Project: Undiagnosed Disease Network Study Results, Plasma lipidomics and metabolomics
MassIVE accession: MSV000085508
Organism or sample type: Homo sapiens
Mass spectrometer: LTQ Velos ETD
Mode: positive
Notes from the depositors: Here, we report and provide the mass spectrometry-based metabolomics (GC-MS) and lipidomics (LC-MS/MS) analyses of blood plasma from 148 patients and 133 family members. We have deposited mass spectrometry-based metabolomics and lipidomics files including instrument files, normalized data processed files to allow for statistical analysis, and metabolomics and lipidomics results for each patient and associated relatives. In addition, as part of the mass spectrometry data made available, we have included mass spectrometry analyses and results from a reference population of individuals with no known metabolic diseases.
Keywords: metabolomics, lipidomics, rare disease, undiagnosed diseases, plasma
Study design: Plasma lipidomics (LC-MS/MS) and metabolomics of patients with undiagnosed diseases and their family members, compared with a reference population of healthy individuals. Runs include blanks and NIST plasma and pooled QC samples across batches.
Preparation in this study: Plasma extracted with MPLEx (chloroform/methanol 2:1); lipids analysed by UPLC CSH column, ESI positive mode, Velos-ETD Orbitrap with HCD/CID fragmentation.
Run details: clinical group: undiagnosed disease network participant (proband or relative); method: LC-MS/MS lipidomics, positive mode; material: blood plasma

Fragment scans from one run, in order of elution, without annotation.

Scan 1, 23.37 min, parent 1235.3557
281.1054	15
283.1467	6
300.1229	7
341.1579	16
342.0885	10
355.0789	17
356.0825	11
359.2887	6
416.1222	8
429.1273	29
430.3119	12
445.8667	8
503.2162	26
504.1028	6
505.1953	13
829.2994	9
949.1613	9
1186.5116	41
1187.3031	100
1191.8301	12
1200.3392	7
1201.2129	16

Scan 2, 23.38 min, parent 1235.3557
265.9097	3
325.3731	7
327.8542	6
355.0014	21
355.9717	8
358.8577	6
428.9659	37
430.0872	6
502.8391	15
503.8901	16
652.2625	5
964.6678	5
1144.7566	6
1169.9624	8
1184.4543	4
1186.1842	100
1200.1343	22
1206.0525	13

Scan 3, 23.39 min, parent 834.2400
147.0653	25
149.0445	49
184.0731	13
221.0838	66
222.0840	18
223.0793	15
225.0425	14
239.0947	15
266.9982	18
281.0503	55
282.0509	24
283.0481	20
285.0089	18
299.0608	31
341.0170	33
342.0189	13
343.0143	19
355.0690	100
356.0700	48
357.0670	68
415.0363	17
417.0338	21

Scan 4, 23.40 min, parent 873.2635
268.0170	13
268.9311	9
467.2083	5
483.1275	11
507.5450	12
575.2769	7
667.3900	13
688.6452	9
689.7272	10
711.6259	10
784.4888	18
787.7054	9
812.5387	32
813.6646	100
814.5258	35
826.4509	5
829.4700	13
830.2411	5
854.4451	5
855.6259	13
856.2902	6
858.5806	13

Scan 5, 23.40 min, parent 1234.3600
281.1313	68
324.9424	19
341.1118	19
355.0240	71
359.0249	5
368.8284	5
371.2938	7
429.0759	60
444.8185	6
503.0536	63
799.3518	18
826.6100	32
873.1744	49
967.0858	11
1166.8997	10
1183.0173	12
1184.5526	38
1185.3093	100
1199.2941	68

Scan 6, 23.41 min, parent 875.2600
184.0625	4
528.2688	4
587.4970	7
670.7997	4
684.2987	4
691.1174	3
692.6040	14
815.5552	100
816.6128	85
825.4882	4
837.5352	5
846.7882	4
866.6439	4

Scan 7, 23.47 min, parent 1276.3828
359.9672	6
468.1564	5
823.7980	31
852.4992	5
1115.3882	50
1166.0775	25
1189.0031	100
1218.1270	17
1242.2174	24
1259.8811	25

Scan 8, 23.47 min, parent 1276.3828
629.2147	7
682.9243	7
684.0296	18
696.8118	8
723.0061	15
765.4825	19
823.5406	28
824.4849	20
831.8598	5
871.1296	35
938.0640	15
1099.9886	52
1113.1737	14
1187.9816	100
1236.7606	10
1241.3463	5
1247.6766	6
1258.2762	17
1259.6996	17

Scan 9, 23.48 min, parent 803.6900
183.9903	100
184.9475	18
185.9506	3
784.5638	13
785.5537	7

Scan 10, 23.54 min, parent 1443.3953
314.8405	4
325.0267	6
340.1046	5
341.0484	13
342.0393	12
355.0428	26
356.0021	15
357.0904	12
368.9807	4
370.2369	5
371.0771	5
429.0040	38
429.9169	14
431.0428	12
446.0095	4
446.9245	5
503.0932	32
504.0629	8
505.0895	16
1392.4609	8
1407.9069	42
1408.9844	100

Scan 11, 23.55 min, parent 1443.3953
324.9768	15
326.0585	7
341.1100	15
342.1176	9
355.0836	48
356.0633	30
371.1451	11
372.0889	9
429.0525	52
430.2604	17
503.3311	30
504.1830	15
519.1484	5
1095.7914	7
1280.9480	5
1353.9504	4
1406.0261	7
1407.1455	45
1408.1909	100

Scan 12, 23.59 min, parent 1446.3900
326.8685	4
327.8484	6
340.9809	5
354.9581	11
356.0248	11
357.0123	7
358.2177	9
358.8560	5
428.9839	14
430.0898	4
431.0851	6
432.0291	5
445.3428	5
446.9987	7
503.3078	16
965.2817	5
1169.7791	6
1170.7697	8
1355.7079	5
1408.8833	4
1410.6051	100
1411.2814	44

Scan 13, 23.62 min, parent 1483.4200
1394.2118	100
1395.0774	52
1422.3647	44
1423.9789	83
1436.9149	17

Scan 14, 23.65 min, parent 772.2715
147.0655	20
149.0447	35
207.0322	28
209.0113	4
221.0841	100
225.0426	41
239.0948	20
281.0509	41
295.1029	21
299.0612	19
355.0695	9
369.1216	7

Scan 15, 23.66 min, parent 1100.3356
237.1104	11
311.0587	3
755.3104	4
829.0527	11
1050.5862	33
1051.2032	100

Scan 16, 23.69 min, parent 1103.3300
163.0603	6
207.0683	6
223.0627	6
225.0451	3
237.0789	100
238.0791	34
239.0756	20
240.0775	4
311.0974	4

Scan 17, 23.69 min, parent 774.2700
147.0654	24
149.0445	43
151.0414	6
184.0729	28
207.0318	29
208.0317	7
209.0279	8
221.0840	100
222.0847	25
223.0805	22
225.0424	45
226.0426	10
227.0389	13
239.0947	21
281.0506	33
282.0508	12
283.0473	17
295.1025	16
297.0999	7
299.0612	17
301.0583	6
357.0671	6

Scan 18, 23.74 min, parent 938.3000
221.0842	3
223.0638	3
237.0790	100
238.0794	26
239.0755	19
311.0971	4

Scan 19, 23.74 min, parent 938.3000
207.1077	7
223.0811	4
237.0314	100
238.0844	41
239.1139	27
281.0992	3
311.0689	10
312.2117	5
313.1697	9
355.0109	12
356.0789	5
357.0511	6
371.1359	9
373.1225	5
429.1329	5
445.1268	6
445.9033	4
447.0697	4
533.1618	4
607.2647	5
849.8640	3
877.8194	4

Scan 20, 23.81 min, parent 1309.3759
281.1254	10
281.9336	6
325.0275	8
355.1544	34
356.0992	13
356.9507	7
370.1731	5
429.1229	24
430.2231	13
431.1488	10
445.0161	5
447.2854	5
503.0942	23
504.2653	11
505.0297	6
727.3812	5
891.2895	6
1029.9717	5
1259.7856	23
1260.6343	16
1261.3434	100
1275.2991	19

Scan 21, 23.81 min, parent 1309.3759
281.0280	28
295.1562	10
341.0177	21
355.0739	71
355.9849	26
369.2745	12
371.1604	7
429.0394	37
430.0358	22
503.0869	19
504.0098	21
741.2028	9
889.0168	11
1022.0553	12
1087.0393	10
1220.7334	17
1230.8671	12
1243.6769	8
1259.3143	76
1260.1377	100
1273.7831	32
1274.4320	8

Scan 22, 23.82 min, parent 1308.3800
281.0802	25
295.0239	5
324.8608	8
340.9895	31
354.0546	8
355.0602	88
359.0781	4
371.0857	9
429.0439	87
502.8779	52
577.1764	10
799.2736	7
1051.2899	4
1131.8860	13
1145.9312	8
1220.2441	10
1243.1395	4
1258.0695	23
1259.0858	100
1259.6996	4
1273.1044	29
1289.6329	7

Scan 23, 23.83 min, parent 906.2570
147.0655	22
149.0447	36
184.0731	11
207.0321	18
221.0841	81
225.0426	29
239.0948	16
266.9987	21
281.0509	61
285.0095	20
295.1034	5
299.0612	27
326.9651	7
341.0174	99
344.9756	6
355.0694	100
359.0282	43
400.9839	20
415.0360	21
418.9947	4
429.0883	33
475.0033	7

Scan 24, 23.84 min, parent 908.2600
147.0654	34
149.0447	58
207.0320	27
221.0841	97
222.0851	23
225.0426	37
266.9987	22
281.0508	69
282.0515	23
283.0481	24
285.0092	23
299.0613	31
341.0174	93
342.0179	42
343.0154	49
355.0693	100
356.0699	43
357.0672	53
359.0280	44
361.0257	23
429.0882	22
431.0865	22

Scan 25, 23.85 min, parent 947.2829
300.1896	30
584.4249	65
604.6931	29
614.5067	30
632.8563	33
708.2090	27
797.4345	26
813.9294	53
816.5842	31
836.6791	42
837.5621	34
838.6879	100
859.4508	64
877.8278	38
887.5151	28
888.4233	63
889.6526	35
897.3790	83
911.4658	42
914.5702	33
928.5575	94
929.6013	99

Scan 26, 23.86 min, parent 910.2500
147.0654	39
149.0446	63
207.0321	25
221.0840	95
222.0845	33
223.0802	48
225.0426	36
281.0507	50
282.0508	39
283.0483	49
299.0607	25
341.0168	67
342.0178	53
343.0150	91
344.0158	31
355.0686	70
356.0698	61
357.0670	100
358.0674	32
359.0297	37
361.0259	46
431.0853	33

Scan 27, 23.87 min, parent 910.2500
266.8896	7
268.9207	9
281.0073	8
281.9718	6
282.9653	9
340.9557	16
341.9627	15
342.9185	29
343.9286	10
345.0050	9
354.9959	33
355.9811	31
356.9750	51
357.9851	18
359.0764	15
429.0049	40
430.0120	46
430.9838	100
431.9745	45
432.9942	32
505.1298	6
893.0248	6

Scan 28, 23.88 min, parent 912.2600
147.0654	36
149.0448	53
151.0414	30
221.0842	70
222.0848	42
223.0806	72
227.0389	30
281.0512	37
283.0481	61
284.0486	32
341.0174	35
342.0179	46
343.0150	100
344.0160	51
345.0127	51
355.0698	35
356.0702	41
357.0673	100
358.0669	66
359.0651	55
361.0261	47
431.0860	29

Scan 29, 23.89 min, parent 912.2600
280.9980	9
283.0123	14
285.0560	8
341.0152	12
341.9960	14
342.9828	35
343.9880	19
344.9941	17
355.0817	23
356.0635	30
357.0519	61
358.0564	38
359.0334	37
360.0245	12
429.0551	23
430.0955	41
431.0651	100
432.0554	94
433.0612	93
434.0417	33
435.0287	12
895.0261	9

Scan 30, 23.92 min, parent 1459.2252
598.1575	23
1011.9724	25
1099.1489	14
1146.8989	21
1160.9896	52
1174.7928	38
1200.7671	13
1234.9725	53
1248.3093	24
1248.9471	74
1262.0465	16
1321.8770	20
1323.0833	68
1336.9225	100
1352.9574	29
1371.9799	36
1395.3721	19
1410.2286	22
1411.1466	60
1424.7477	24
1427.2722	46
1443.1819	31

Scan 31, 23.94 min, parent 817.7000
183.9801	100
184.9768	26
186.0635	10
799.5936	21

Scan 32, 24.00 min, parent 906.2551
147.0653	20
149.0447	34
184.0729	31
207.0322	20
221.0839	71
225.0426	29
239.0946	14
266.9986	19
281.0507	58
285.0093	16
295.1053	3
299.0610	26
326.9652	4
341.0173	90
344.9766	4
355.0692	100
359.0279	42
400.9835	18
415.0362	17
429.0881	34
475.0044	3
489.0540	4

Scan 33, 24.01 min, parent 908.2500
147.0654	37
149.0446	59
207.0318	27
221.0840	100
222.0845	18
225.0422	32
239.0947	22
266.9977	18
281.0508	63
282.0510	22
283.0479	19
285.0089	25
299.0613	31
341.0170	85
342.0175	41
343.0151	47
355.0695	94
356.0701	42
357.0668	54
359.0283	37
429.0893	28
431.0870	24

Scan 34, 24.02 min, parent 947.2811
647.5236	7
815.7377	100
816.7523	17
887.9690	8
889.7188	6
906.7427	8
911.6547	7
934.6550	9
939.5272	12

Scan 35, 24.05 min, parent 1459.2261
668.9701	13
804.9536	11
938.8799	55
1011.8872	12
1159.0461	17
1188.8350	13
1233.9785	25
1234.9651	34
1249.0011	81
1263.1108	100
1321.9806	23
1322.9393	70
1336.0323	15
1337.0009	100
1352.1394	13
1352.9803	62
1409.7203	33
1411.1221	84
1412.0511	11
1424.8876	39
1427.1938	56
1429.1580	33

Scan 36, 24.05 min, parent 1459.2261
1159.8447	11
1232.9911	4
1233.9602	16
1246.8848	8
1247.9774	25
1262.0679	8
1321.2830	13
1321.9929	43
1335.8857	100
1351.3351	6
1351.9421	20
1409.4136	14
1410.1279	34
1423.8457	16
1425.9448	9

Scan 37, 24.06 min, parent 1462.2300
622.9529	19
696.9952	14
802.7854	6
1148.8192	8
1159.1077	9
1161.9840	20
1162.8485	18
1236.8289	27
1248.9673	8
1250.0618	32
1251.1788	34
1263.9991	18
1265.3000	20
1323.9274	23
1325.0238	43
1338.1136	25
1339.0167	74
1354.8892	12
1413.0107	100
1427.0114	10
1428.7933	26
1430.2175	10

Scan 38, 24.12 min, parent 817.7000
183.9784	100
184.9912	28
185.9888	10
799.5901	24

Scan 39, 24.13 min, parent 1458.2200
1099.0604	3
1144.9368	6
1158.9670	14
1173.0044	9
1232.9877	29
1246.9429	43
1261.1176	10
1320.9786	47
1334.3274	14
1335.0524	100
1351.0210	28
1409.0708	47
1423.1429	24
1424.8116	15
1441.2225	3

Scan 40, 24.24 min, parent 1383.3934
280.9948	23
325.0306	16
326.9703	17
341.0513	22
341.9722	13
355.0339	78
356.0388	11
359.0524	11
371.0462	12
429.0586	73
430.0067	25
503.0555	22
504.0240	14
577.0090	7
593.0715	8
1111.7416	13
1316.6036	8
1318.2432	13
1333.6844	70
1334.3536	100
1347.0138	16
1348.2271	50

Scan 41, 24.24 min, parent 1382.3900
281.0715	12
325.0432	11
340.9810	40
343.0591	5
344.9749	3
355.1420	100
359.1036	5
371.1075	19
429.1682	78
503.1040	36
1071.0299	3
1094.0764	6
1110.6709	5
1219.3077	5
1292.9221	4
1293.7874	19
1316.7632	7
1331.3862	3
1332.4658	56
1333.2812	80
1347.0797	39
1347.7809	13

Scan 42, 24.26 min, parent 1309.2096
1100.7218	13
1114.1532	5
1115.0216	7
1188.1927	8
1188.9866	35
1276.8492	100
1292.8988	16

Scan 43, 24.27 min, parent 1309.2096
1026.0216	5
1100.0046	12
1114.0286	10
1187.8500	54
1202.0282	3
1275.4622	28
1276.1484	100
1291.3168	5
1292.0627	19

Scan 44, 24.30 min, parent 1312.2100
1029.1072	4
1100.8752	3
1102.8660	11
1116.9600	7
1188.8323	3
1189.9844	12
1190.9122	39
1278.9541	100
1294.8621	20

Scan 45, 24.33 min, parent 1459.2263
669.8766	14
941.7690	13
1099.0354	17
1160.3262	10
1160.9469	21
1174.9973	11
1234.0999	15
1234.8959	28
1246.7855	12
1248.0145	12
1249.1171	40
1323.0247	27
1334.9839	9
1336.8824	100
1338.1140	13
1352.7288	16
1400.3678	13
1410.0848	9
1411.0837	53
1424.4602	25
1425.2661	23
1427.0356	17

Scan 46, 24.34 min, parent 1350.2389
468.4071	19
728.4723	25
936.9507	17
1026.8613	28
1086.8431	20
1094.9762	12
1174.9021	56
1187.8818	14
1192.0112	11
1232.5609	10
1261.0659	100
1262.8519	80
1265.4438	23
1306.0491	54
1312.6244	22
1334.5223	17

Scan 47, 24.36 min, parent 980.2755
147.0654	27
149.0446	50
167.0550	4
207.0319	24
209.0116	4
221.0839	84
225.0425	32
239.0946	17
266.9986	19
281.0507	100
285.0092	18
295.1023	5
299.0610	44
326.9653	13
341.0172	91
344.9758	9
355.0691	77
359.0278	42
400.9839	15
415.0360	37
429.0880	20
475.0034	7

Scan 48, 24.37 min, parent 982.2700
147.0654	38
149.0446	64
207.0315	25
221.0839	92
222.0851	19
225.0424	40
239.0946	19
266.9985	18
281.0506	100
282.0508	35
283.0480	25
285.0092	21
299.0610	44
341.0172	78
342.0176	40
343.0152	34
355.0692	62
356.0699	30
357.0670	32
359.0275	35
415.0354	27
417.0327	18

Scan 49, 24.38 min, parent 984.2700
147.0652	49
149.0445	86
207.0316	30
221.0839	100
222.0844	39
223.0804	48
225.0424	42
281.0505	91
282.0512	53
283.0476	63
299.0608	41
301.0583	26
341.0168	64
342.0174	50
343.0146	79
344.0138	23
355.0691	41
356.0695	45
357.0668	61
359.0294	30
361.0254	35
417.0337	31

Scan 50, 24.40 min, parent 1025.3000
465.5096	100
669.9991	98
681.5331	26
743.6604	23
803.0097	47
909.8114	83
966.5422	80
978.4849	51
993.3781	100
996.5083	22

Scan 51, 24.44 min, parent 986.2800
281.0393	60
282.0164	46
283.0121	97
284.0342	38
285.0495	31
342.9914	43
343.9706	27
356.0530	20
357.0396	50
358.0393	28
359.0325	26
429.0867	28
430.1038	40
431.0471	100
432.0348	80
433.0494	80
434.0287	22
504.0648	23
505.0457	54
506.0680	53
507.0739	70
508.1013	29

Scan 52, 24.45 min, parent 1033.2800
262.9140	20
285.1704	10
428.2104	15
430.3331	48
441.2747	17
444.1306	31
543.6525	14
729.3168	32
750.4144	15
851.7058	19
912.4855	17
931.3051	19
943.6846	13
972.3142	13
973.5248	79
983.8326	22
984.7753	25
999.7879	100
1000.8198	17
1006.4567	32
1015.7252	18
1016.6649	23

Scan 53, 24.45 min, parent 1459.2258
1159.9108	5
1173.9889	5
1233.9669	6
1246.9330	6
1247.9880	29
1261.1276	8
1261.9941	20
1321.1941	3
1322.0458	21
1335.2014	29
1335.9849	100
1351.1459	5
1352.0283	21
1409.8853	24
1423.1182	11
1424.0636	53
1425.9783	13
1442.1239	6

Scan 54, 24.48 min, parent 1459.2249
1101.1360	26
1160.6664	12
1190.1311	17
1236.1423	15
1249.0145	12
1250.1803	17
1264.0590	19
1284.0508	8
1324.1448	33
1336.8029	20
1338.1429	100
1352.4379	10
1354.0192	6
1356.9216	8
1395.9756	9
1403.3673	49
1411.9984	12
1425.6394	38
1426.5496	49
1427.3170	21
1428.3345	9
1444.2295	65

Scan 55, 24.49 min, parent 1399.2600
878.9050	4
1086.8480	5
1100.9076	11
1115.0347	7
1174.2699	4
1174.9789	12
1187.9838	5
1188.8772	32
1203.0469	3
1262.0559	6
1262.9482	23
1274.9847	9
1276.2264	48
1276.9576	100
1277.6222	7
1291.8939	7
1293.0051	29
1350.3420	10
1351.1753	28
1365.0161	23
1367.0298	11
1383.1080	3

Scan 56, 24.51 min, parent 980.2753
147.0655	32
149.0446	47
207.0322	24
221.0840	83
225.0425	33
239.0949	17
266.9986	18
281.0507	100
285.0099	17
295.1010	5
299.0609	44
324.9858	3
326.9651	12
341.0173	87
344.9754	9
355.0689	75
359.0276	43
400.9836	14
415.0358	40
429.0886	20
475.0024	5

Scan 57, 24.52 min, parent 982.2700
147.0654	49
149.0444	67
207.0312	26
221.0839	99
222.0854	16
225.0423	34
266.9982	16
281.0505	100
282.0529	30
283.0479	23
299.0612	46
301.0587	18
341.0172	88
342.0181	32
343.0129	36
355.0685	67
356.0696	32
357.0669	33
359.0272	33
361.0247	21
415.0347	22
417.0340	17

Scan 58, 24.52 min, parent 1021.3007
331.3323	42
434.3651	10
710.6036	61
711.3690	16
717.6100	14
723.7893	37
851.6767	18
855.1683	38
877.6395	39
878.8544	58
881.0198	18
903.1906	16
936.8401	100
937.4744	8
938.4376	29
961.7945	97
977.5873	23
985.6938	52
992.7463	28
1002.6526	32
1003.7683	20
1006.6472	16

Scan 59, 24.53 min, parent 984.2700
250.9460	15
267.0211	17
280.9402	54
281.9826	42
282.9177	50
284.0844	22
341.0421	29
342.0193	14
342.9579	22
356.0981	22
357.0881	39
358.0868	19
429.0025	34
429.9811	48
430.9766	100
432.0773	25
433.0602	47
503.0812	28
504.0352	30
504.9440	48
506.0048	29
507.0595	26

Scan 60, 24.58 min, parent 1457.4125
341.0569	7
341.9692	10
355.0714	31
356.1709	9
429.0330	57
430.1266	16
431.1469	28
502.9643	12
504.1776	16
609.2385	9
948.5245	9
1232.9325	7
1247.0500	8
1260.9042	10
1295.6327	8
1335.0016	56
1392.3113	9
1407.3542	11
1408.5010	62
1409.1667	100
1422.4534	17
1423.3052	25

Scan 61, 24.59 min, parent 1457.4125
325.0239	6
326.0135	4
341.0705	9
342.0530	6
355.1757	67
356.2301	18
415.1520	14
429.1397	63
430.2136	10
502.4436	6
503.1811	24
504.1903	20
576.6442	11
1038.3234	6
1186.1786	5
1200.1638	8
1352.3835	5
1392.1853	11
1406.2152	11
1407.1973	17
1408.2100	100
1422.2051	27

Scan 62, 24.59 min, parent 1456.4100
327.0642	5
341.0284	25
355.0919	39
369.0753	6
371.1115	10
414.9822	5
429.0968	100
445.0503	14
503.0825	40
519.1169	5
577.0585	9
651.0309	7
725.2448	5
1124.8280	5
1168.9529	8
1313.8840	5
1367.6438	14
1405.3749	10
1406.6740	24
1407.2986	68
1420.6423	9
1421.3774	23

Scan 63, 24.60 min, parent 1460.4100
594.8553	24
1188.9283	50
1236.8811	21
1262.8448	16
1323.1375	17
1337.1665	100
1370.5833	64
1390.8235	21
1394.0593	36
1425.0426	26
